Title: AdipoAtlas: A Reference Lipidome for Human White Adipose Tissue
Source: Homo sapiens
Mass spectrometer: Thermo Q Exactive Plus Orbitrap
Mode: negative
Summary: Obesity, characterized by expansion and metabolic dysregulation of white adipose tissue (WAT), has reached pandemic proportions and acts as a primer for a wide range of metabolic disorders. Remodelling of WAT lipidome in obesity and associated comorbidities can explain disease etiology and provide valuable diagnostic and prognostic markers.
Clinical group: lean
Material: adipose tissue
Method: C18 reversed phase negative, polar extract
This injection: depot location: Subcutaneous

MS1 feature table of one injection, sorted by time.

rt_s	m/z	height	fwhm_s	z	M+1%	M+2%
562	514.893	4.0e5	73	-	-	-
562	419.331	1.8e5	11	1	18	-
562	650.868	1.4e5	67	-	-	-
563	644.851	9.7e4	70	1	15	-
563	656.885	7.0e4	45	-	-	-
563	520.850	6.0e4	73	-	-	-
563	560.886	5.0e4	71	-	-	-
563	495.351	4.3e4	9	-	-	-
563	409.294	4.2e4	9	-	-	-
563	342.309	8.0e4	10	-	-	-
563	311.934	5.6e4	86	-	-	-
564	173.926	6.4e4	73	-	-	-
565	341.306	3.3e5	10	-	-	-
565	394.892	1.1e5	76	-	-	-
565	317.951	7.1e4	82	-	-	-
565	712.839	5.7e4	38	-	-	-
565	405.268	1.3e5	10	1	25	-
565	447.909	4.4e4	74	-	-	-
566	552.367	5.8e4	21	-	-	-
568	232.915	1.6e5	81	-	-	-
568	170.944	7.3e4	87	-	-	-
568	227.967	6.6e4	78	-	-	-
568	376.904	6.5e4	74	-	-	-
568	302.899	5.4e4	72	-	-	-
568	378.918	8.8e5	77	-	-	-
568	225.897	4.9e4	73	-	-	-
570	134.865	1.0e6	12	-	-	-
570	582.881	2.5e5	71	-	-	-
570	530.867	8.2e4	73	-	-	-
570	604.872	4.5e4	49	-	-	-
571	508.876	1.8e5	72	-	-	-
571	424.912	8.0e4	74	-	-	-
571	197.963	6.2e4	81	-	-	-
571	464.315	1.0e5	12	1	31	-
572	102.957	3.5e5	210	-	-	-
572	379.922	7.7e4	76	-	-	-
572	265.951	5.1e4	77	-	-	-
572	284.925	4.8e4	72	-	-	-
574	180.973	5.3e5	389	-	-	-
574	148.950	6.1e4	78	-	-	-
574	296.951	4.3e4	75	-	-	-
574	300.902	1.5e5	79	-	-	-
574	298.887	5.3e4	69	-	-	-
574	243.953	4.3e4	33	-	-	-
575	520.910	2.3e5	76	-	-	-
575	374.907	1.7e5	76	-	-	-
575	232.764	1.5e5	43	-	-	-
575	216.937	6.4e4	77	-	-	-
575	244.888	5.7e4	88	-	-	-
575	215.868	5.7e4	69	-	-	-
575	238.932	2.8e5	84	-	-	-
575	451.343	2.3e5	10	1	28	-
575	578.869	6.4e4	70	-	-	-
575	498.916	6.2e4	68	-	-	-
575	438.874	4.7e4	73	-	-	-
575	228.903	4.5e4	74	-	-	-
576	640.839	5.1e4	64	-	-	-
576	164.927	2.8e5	472	-	-	-
577	504.865	1.1e5	72	-	-	-
577	296.890	7.0e4	75	-	-	-
577	352.912	6.4e4	73	-	-	-
577	368.890	2.0e5	74	-	-	-
577	588.898	1.4e5	70	-	-	-
577	288.937	1.3e5	76	1	11	-
577	356.924	6.1e4	73	-	-	-
577	536.884	6.1e4	73	-	-	-
577	402.885	5.2e4	73	-	-	-
578	228.963	7.1e4	80	-	-	-
578	234.912	5.7e4	80	-	-	-
578	134.865	1.0e6	5	-	-	-
578	510.881	9.8e4	73	-	-	-
578	363.942	4.1e4	35	-	-	-
579	588.837	5.0e4	71	-	-	-
579	601.216	4.4e4	8	1	46	-
579	436.877	1.3e5	74	-	-	-
579	240.929	1.1e5	79	-	-	-
580	310.931	8.0e5	60	-	-	-
580	572.852	7.9e4	69	-	-	-
580	259.934	6.1e4	76	-	-	-
580	401.926	4.9e4	77	-	-	-
580	327.921	4.6e4	75	-	-	-
580	506.861	4.2e4	66	-	-	-
580	308.916	1.0e5	79	-	-	-
580	498.848	4.0e4	65	-	-	-
581	294.953	2.7e5	77	-	-	-
581	463.896	4.0e4	71	-	-	-
581	316.948	1.0e6	41	-	-	-
581	304.914	2.5e5	78	-	-	-
581	440.889	2.2e5	74	-	-	-
581	430.928	9.8e4	71	1	20	-
581	462.880	7.6e4	75	-	-	-
581	512.878	4.1e4	70	-	-	-
582	362.941	3.1e5	75	-	-	-
582	306.919	2.9e5	80	-	-	-
582	442.894	1.3e5	76	-	-	-
582	559.205	7.6e4	9	1	35	-
582	444.891	5.0e4	33	-	-	-
582	364.938	4.9e4	74	-	-	-
583	515.897	4.2e4	72	-	-	-
584	119.947	9.4e4	87	-	-	-
